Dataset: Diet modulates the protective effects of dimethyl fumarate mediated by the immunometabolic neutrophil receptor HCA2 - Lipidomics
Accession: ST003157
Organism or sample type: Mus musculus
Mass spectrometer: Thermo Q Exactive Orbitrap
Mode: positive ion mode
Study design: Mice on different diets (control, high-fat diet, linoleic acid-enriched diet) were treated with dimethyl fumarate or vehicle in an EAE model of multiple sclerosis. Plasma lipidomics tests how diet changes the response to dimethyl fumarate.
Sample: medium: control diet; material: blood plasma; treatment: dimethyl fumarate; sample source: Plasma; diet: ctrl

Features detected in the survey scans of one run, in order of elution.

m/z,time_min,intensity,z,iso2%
930.752,19.12,1.9e6,1,-
1919.500,19.12,1.8e6,1,96
904.737,19.12,1.8e6,1,-
968.636,19.12,1.3e6,-,-
671.501,19.12,1.3e6,-,-
980.767,19.12,8.8e5,1,-
919.681,19.12,7.6e5,-,-
865.688,19.12,7.5e5,-,-
860.733,19.12,7.0e5,-,-
903.733,19.12,6.0e5,-,-
908.732,19.12,5.9e5,-,-
944.819,19.12,5.0e5,1,-
726.658,19.12,4.9e5,-,-
1024.830,19.12,4.6e5,-,-
792.697,19.12,4.0e5,-,-
957.819,19.12,3.4e5,-,-
950.783,19.12,3.1e5,-,-
1032.686,19.12,3.0e5,-,-
1697.365,19.12,2.6e5,-,-
1106.868,19.12,2.5e5,-,-
1874.440,19.17,6.9e6,1,-
1010.790,19.17,6.3e6,1,27
1018.782,19.17,5.7e6,1,-
916.794,19.17,4.6e6,-,-
1009.793,19.17,3.4e6,-,-
922.759,19.17,2.6e6,1,-
1044.796,19.17,2.4e6,1,41
1023.738,19.17,2.1e6,1,-
998.802,19.17,1.5e6,1,-
1869.483,19.17,1.4e6,1,-
730.611,19.17,1.2e6,1,27
1177.684,19.17,1.2e6,1,-
883.775,19.17,1.1e6,1,-
735.566,19.17,1.1e6,1,-
1132.884,19.17,8.7e5,1,-
1049.754,19.17,7.8e5,1,-
954.754,19.17,7.6e5,-,-
1058.701,19.17,6.7e5,-,-
1245.670,19.17,6.3e5,1,-
1951.469,19.17,6.0e5,-,-
752.674,19.17,5.2e5,-,-
925.769,19.17,4.3e5,-,-
1128.674,19.17,4.2e5,-,-
1263.650,19.17,3.7e5,-,-
1158.897,19.17,3.4e5,-,-
1195.660,19.17,3.3e5,-,-
1121.893,19.17,2.6e5,-,-
847.676,19.21,8.7e6,1,23
1824.424,19.21,4.3e6,1,-
571.471,19.21,2.3e6,1,-
1798.408,19.21,1.8e6,1,-
1848.422,19.21,1.4e6,1,-
857.758,19.21,7.2e5,1,-
545.455,19.21,6.3e5,-,-
1901.455,19.21,6.3e5,-,-
757.630,19.21,3.4e5,-,-
799.680,19.21,3.1e5,-,-
939.681,19.26,5.9e6,1,32
1774.406,19.26,3.4e6,1,-
960.775,19.26,2.2e6,1,-
889.667,19.26,2.1e6,-,-
1748.393,19.26,1.8e6,1,-
1724.395,19.26,1.2e6,1,-
1819.465,19.26,7.7e5,1,-
1698.382,19.26,5.8e5,-,-
863.651,19.26,5.1e5,-,-
958.821,19.26,4.1e5,-,-
1722.375,19.26,3.5e5,-,-
1800.423,19.31,7.3e6,1,-
1750.410,19.31,4.3e6,1,-
912.763,19.31,4.2e6,1,-
917.797,19.31,2.8e6,-,-
886.748,19.31,2.0e6,1,-
1770.458,19.31,9.2e5,-,-
891.707,19.31,8.8e5,-,-
617.512,19.31,7.8e5,-,-
778.690,19.31,6.3e5,1,-
989.797,19.31,4.9e5,-,-
915.682,19.35,9.8e6,1,21
1771.471,19.35,9.2e6,1,86
890.780,19.35,5.6e6,1,-
935.779,19.35,3.3e6,-,-
1850.437,19.35,2.8e6,1,-
1103.670,19.35,2.3e6,1,-
1795.473,19.35,1.7e6,1,-
864.764,19.35,1.5e6,1,-
1745.455,19.35,1.2e6,1,-
1171.657,19.35,1.2e6,-,-
1845.483,19.35,8.8e5,1,-
1035.686,19.35,6.9e5,-,-
985.688,19.35,6.7e5,-,-
984.686,19.35,5.9e5,-,-
873.756,19.35,5.1e5,-,-
569.454,19.35,4.4e5,-,-
1821.487,19.40,1.1e7,1,86
647.502,19.40,7.0e6,1,-
894.662,19.40,5.7e6,1,-
1871.503,19.40,5.1e6,1,98
936.774,19.40,4.9e6,1,29
1025.754,19.40,4.0e6,1,30
956.766,19.40,2.3e6,1,-
1153.684,19.40,1.7e6,1,-
982.783,19.40,1.6e6,1,-
1070.814,19.40,6.8e5,-,-
1239.645,19.40,6.7e5,-,-
1876.457,19.44,9.9e6,1,98
965.697,19.44,9.2e6,1,59
986.790,19.44,5.1e6,1,23
894.846,19.44,3.0e6,-,-
985.794,19.44,2.9e6,-,-
953.737,19.44,1.5e6,-,-
1426.388,19.44,1.2e6,1,-
942.809,19.44,9.8e5,1,-
1221.672,19.44,6.1e5,-,-
961.723,19.44,4.9e5,-,-
1927.476,19.49,3.3e6,1,-
595.471,19.49,2.1e6,-,-
1036.806,19.49,1.5e6,1,-
860.727,19.49,1.4e6,-,-
872.750,19.49,9.2e5,-,-
1952.485,19.49,7.2e5,-,-
1897.512,19.49,7.0e5,1,-
925.781,19.49,6.5e5,-,-
1852.452,19.54,3.7e6,1,-
1015.713,19.54,3.2e6,1,109
369.350,19.54,3.1e6,1,-
830.722,19.54,1.8e6,1,-
1902.469,19.54,1.7e6,1,-
852.713,19.54,1.6e6,1,-
577.518,19.54,1.3e6,-,-
804.706,19.54,9.6e5,1,-
645.487,19.54,8.8e5,-,-
911.756,19.54,3.9e5,-,-
861.693,19.58,5.0e6,1,-
740.675,19.58,4.9e6,1,-
766.690,19.58,4.7e6,1,17
887.709,19.58,3.9e6,1,24
745.630,19.58,2.4e6,1,-
771.646,19.58,1.8e6,1,-
711.567,19.58,1.1e6,-,-
551.502,19.58,7.4e5,-,-
467.408,19.58,6.7e5,-,-
835.677,19.58,5.4e5,-,-
1789.424,19.58,5.3e5,1,-
585.486,19.58,4.7e5,-,-
493.424,19.58,3.8e5,-,-
911.710,19.63,2.5e6,1,-
1700.393,19.63,1.1e6,-,-
1764.425,19.63,1.1e6,1,76
706.612,19.63,1.0e6,1,-
1815.445,19.63,9.3e5,-,-
1073.896,19.63,7.6e5,-,-
495.440,19.63,7.1e5,-,-
900.759,19.63,4.0e5,-,-
559.470,19.63,3.9e5,-,-
256.299,19.63,3.6e5,-,-
941.697,19.68,9.6e6,1,-
792.706,19.68,9.2e6,1,15
823.677,19.68,8.7e6,1,15
962.791,19.68,5.5e6,1,24
937.724,19.68,3.0e6,1,18
797.661,19.68,2.8e6,1,-
1726.405,19.68,2.7e6,1,-
1129.687,19.68,1.7e6,1,-
1904.484,19.68,1.7e6,1,92
1046.814,19.68,1.7e6,1,-
521.455,19.68,1.5e6,1,-
1038.820,19.68,6.1e5,-,-
1879.478,19.72,8.4e6,1,-
1802.436,19.72,6.2e6,1,-
1823.505,19.72,6.1e6,-,-
1874.521,19.72,4.5e6,-,-
1012.807,19.72,3.0e6,1,-
865.666,19.72,1.7e6,-,-
863.693,19.72,1.7e6,1,-
1721.452,19.72,1.0e6,1,-
1650.379,19.72,9.7e5,1,-
547.471,19.77,1.1e7,1,-
1752.424,19.77,8.2e6,1,-
1702.410,19.77,6.1e6,1,69
991.714,19.77,5.9e6,1,55
891.682,19.77,5.0e6,1,-
827.713,19.77,4.3e6,1,-
1747.471,19.77,4.1e6,1,-
958.785,19.77,3.5e6,1,-
1797.488,19.77,3.4e6,1,-
1697.456,19.77,2.7e6,1,-
1929.492,19.77,2.0e6,1,-
1676.396,19.77,1.9e6,-,-
971.892,19.77,1.9e6,-,-
1847.498,19.77,1.7e6,1,-
1924.539,19.77,1.5e6,1,-
892.793,19.77,1.5e6,-,-
1899.534,19.77,1.4e6,-,-
1043.725,19.77,1.2e6,1,-
885.766,19.77,9.7e5,-,-
1901.543,19.77,9.6e5,-,-
545.455,19.77,8.8e5,-,-
1179.703,19.77,7.7e5,-,-
1728.426,19.81,1.1e7,1,-
621.487,19.81,3.4e6,1,-
571.471,19.86,4.8e6,1,-
1105.684,19.86,3.1e6,-,-
914.775,19.86,2.4e6,1,-
617.513,19.86,1.4e6,-,-
1048.828,19.86,1.4e6,1,-
937.794,19.90,1.1e7,-,-
897.699,19.90,1.1e7,-,-
969.713,19.90,8.8e6,1,-
549.486,19.90,5.1e6,-,-
897.654,19.90,4.1e6,-,-
1785.476,19.90,3.0e6,-,-
888.765,19.90,1.8e6,-,-
780.707,19.90,1.6e6,-,-
967.808,19.90,1.2e6,-,-
675.532,19.90,9.0e5,-,-
649.518,19.95,8.7e6,-,-
871.845,19.95,4.0e6,-,-
987.812,19.95,3.6e6,-,-
984.798,19.95,2.4e6,-,-
1907.503,19.95,1.7e6,-,-
944.824,19.95,1.1e6,-,-
1723.472,19.99,7.7e6,1,-
1881.494,19.99,6.8e6,1,-
1823.507,19.99,6.7e6,1,-
1875.534,19.99,6.2e6,1,91
947.710,19.99,5.0e6,-,-
871.669,19.99,4.3e6,-,-
988.810,19.99,3.7e6,1,-
806.722,19.99,3.2e6,1,-
1019.728,19.99,3.1e6,-,-
871.686,19.99,2.8e6,-,-
1854.470,20.03,1.0e7,1,106
1829.453,20.03,9.3e6,-,-
941.698,20.03,5.3e6,-,-
967.714,20.03,5.0e6,1,-
918.809,20.03,2.6e6,-,-
944.697,20.03,1.6e6,-,-
913.779,20.03,1.6e6,-,-
1908.518,20.07,1.4e6,-,-
889.725,20.12,9.7e6,1,-
561.487,20.12,4.8e6,1,-
1075.915,20.12,4.3e6,1,-
1743.448,20.12,3.4e6,1,-
587.502,20.12,3.1e6,-,-
1049.897,20.12,2.3e6,1,-
1737.485,20.12,1.8e6,1,-
1795.479,20.12,1.6e6,-,-
1718.437,20.12,1.5e6,-,-
842.730,20.12,1.3e6,-,-
838.696,20.12,1.0e6,-,-
1003.770,20.16,9.1e6,1,23
943.712,20.16,7.2e6,-,-
1883.506,20.16,3.8e6,1,50
1764.508,20.16,3.3e6,-,-
1768.456,20.16,3.1e6,1,81
939.740,20.16,2.3e6,-,-
964.807,20.21,6.0e6,1,-
1853.547,20.21,5.0e6,-,-
995.729,20.21,5.0e6,1,-
1878.551,20.21,4.1e6,1,-
1904.566,20.21,1.5e6,-,-
914.728,20.21,1.4e6,-,-
986.703,20.21,1.3e6,-,-
559.471,20.21,9.2e5,-,-
960.799,20.25,1.1e7,1,-
825.694,20.25,9.4e6,1,-
768.707,20.25,6.0e6,1,-
1699.472,20.25,2.4e6,-,-
829.727,20.30,1.0e7,1,-
979.767,20.30,1.0e7,-,-
523.472,20.30,5.7e6,-,-
919.713,20.30,4.4e6,1,-
914.794,20.39,9.0e6,1,-
893.701,20.39,4.6e6,1,-
971.729,20.39,3.6e6,-,-
1854.558,20.44,5.5e6,1,-
941.814,20.44,3.6e6,-,-
945.715,20.44,3.4e6,-,-
837.732,20.44,3.4e6,-,-
782.724,20.46,2.6e6,-,-
1880.568,20.46,2.3e6,1,-
989.831,20.46,2.3e6,1,-
980.774,20.51,7.1e6,-,-
808.739,20.51,5.8e6,1,-
1860.514,20.51,4.5e6,1,-
1722.464,20.51,4.0e6,-,-
1797.494,20.51,3.9e6,-,-
1077.930,20.55,9.7e6,1,-
561.487,20.55,8.5e6,1,-
1747.479,20.55,7.1e6,-,-
587.503,20.55,6.9e6,-,-
1772.490,20.55,6.8e6,-,-
563.503,20.55,6.8e6,-,-
839.710,20.55,6.0e6,-,-
966.826,20.55,5.7e6,-,-
965.825,20.55,4.5e6,-,-
653.549,20.55,3.7e6,-,-
997.743,20.55,3.1e6,-,-
651.534,20.60,1.0e7,1,-
1767.533,20.60,7.4e6,1,82
1026.848,20.60,7.1e6,1,-
1794.555,20.60,6.9e6,-,-
1051.914,20.60,6.1e6,1,-
1864.544,20.60,4.1e6,-,-
962.817,20.64,9.4e6,1,-
1704.506,20.64,7.0e6,-,-
981.788,20.64,5.5e6,-,-
954.828,20.64,3.9e6,-,-
606.544,20.69,2.2e6,-,-
1684.459,20.74,5.7e6,1,-
839.748,20.74,4.6e6,-,-
895.717,20.74,4.4e6,-,-
916.811,20.78,1.1e7,-,-
1713.476,20.78,7.0e6,-,-
947.728,20.78,4.1e6,-,-
831.743,20.78,3.6e6,-,-
630.553,20.83,5.7e6,-,-
909.792,20.87,1.1e7,-,-
1835.594,20.87,7.6e6,1,50
1745.552,20.87,6.6e6,-,-
1747.562,20.87,6.0e6,-,-
1840.547,20.87,5.8e6,1,-
921.730,20.87,4.5e6,-,-
1721.541,20.87,3.7e6,-,-
1028.860,20.87,2.7e6,-,-
1750.506,20.92,9.1e6,-,-
1771.567,20.92,8.2e6,-,-
1752.515,20.92,5.9e6,1,-
965.834,20.92,5.2e6,-,-
964.832,20.92,5.0e6,-,-
654.554,20.92,4.1e6,-,-
537.488,20.92,3.7e6,-,-
1861.606,20.92,2.8e6,-,-
1004.862,20.96,1.1e7,1,-
983.801,20.96,8.5e6,1,-
591.534,20.96,7.3e6,1,-
702.618,20.96,3.9e6,-,-
858.792,21.01,7.8e6,-,-
561.524,21.01,4.4e6,-,-
699.601,21.01,3.8e6,-,-
1065.934,21.01,3.7e6,-,-
1549.383,21.06,1.0e7,-,-
1812.603,21.06,6.0e6,-,-
1553.327,21.06,5.4e6,1,-
1717.516,21.10,9.3e6,-,-
884.766,21.10,8.3e6,-,-
903.913,21.10,8.3e6,-,-
1770.551,21.10,7.3e6,-,-
1744.537,21.10,7.3e6,-,-
1079.944,21.10,5.6e6,1,-
944.844,21.10,5.1e6,-,-
632.570,21.10,4.8e6,-,-
1552.322,21.10,3.0e6,-,-
903.701,21.10,2.9e6,-,-
841.763,21.10,2.4e6,-,-
580.537,21.15,1.1e7,-,-
829.726,21.15,6.3e6,-,-
960.804,21.15,4.4e6,-,-
897.731,21.15,4.2e6,-,-
966.846,21.15,4.0e6,1,-
1053.929,21.15,1.7e6,-,-
1388.207,21.19,1.1e7,-,-
1550.385,21.19,8.9e6,1,-
733.589,21.19,2.3e6,-,-
1346.176,21.24,1.1e7,1,-
287.273,21.24,9.6e6,-,-
257.226,21.24,5.8e6,-,-
259.242,21.24,5.1e6,-,-
340.796,21.24,5.0e6,-,-
341.047,21.24,4.7e6,-,-
565.518,21.24,2.9e6,-,-
299.273,21.24,2.1e6,-,-
2040.737,21.29,1.0e7,1,-
895.772,21.29,9.1e6,-,-
1351.204,21.29,8.8e6,1,-
921.789,21.29,5.9e6,-,-
2714.328,21.29,3.3e6,1,-
617.549,21.29,3.3e6,1,-
869.759,21.29,3.2e6,-,-
985.821,21.29,1.6e6,-,-
255.210,21.29,8.1e5,-,-
896.775,21.33,9.7e6,1,-
537.524,21.33,7.5e6,-,-
561.524,21.33,7.0e6,-,-
968.864,21.33,6.6e6,-,-
947.802,21.33,4.6e6,1,-
865.762,21.33,3.7e6,-,-
1006.881,21.33,3.2e6,1,-
678.620,21.33,2.5e6,-,-
1582.372,21.38,9.5e6,-,-
1556.356,21.38,8.5e6,1,-
891.778,21.38,7.0e6,-,-
711.595,21.38,6.6e6,-,-
869.796,21.38,6.4e6,-,-
1551.400,21.38,5.9e6,1,-
1403.230,21.38,4.8e6,-,-
587.540,21.38,2.3e6,-,-
305.247,21.42,4.6e6,-,-
987.835,21.42,3.6e6,-,-
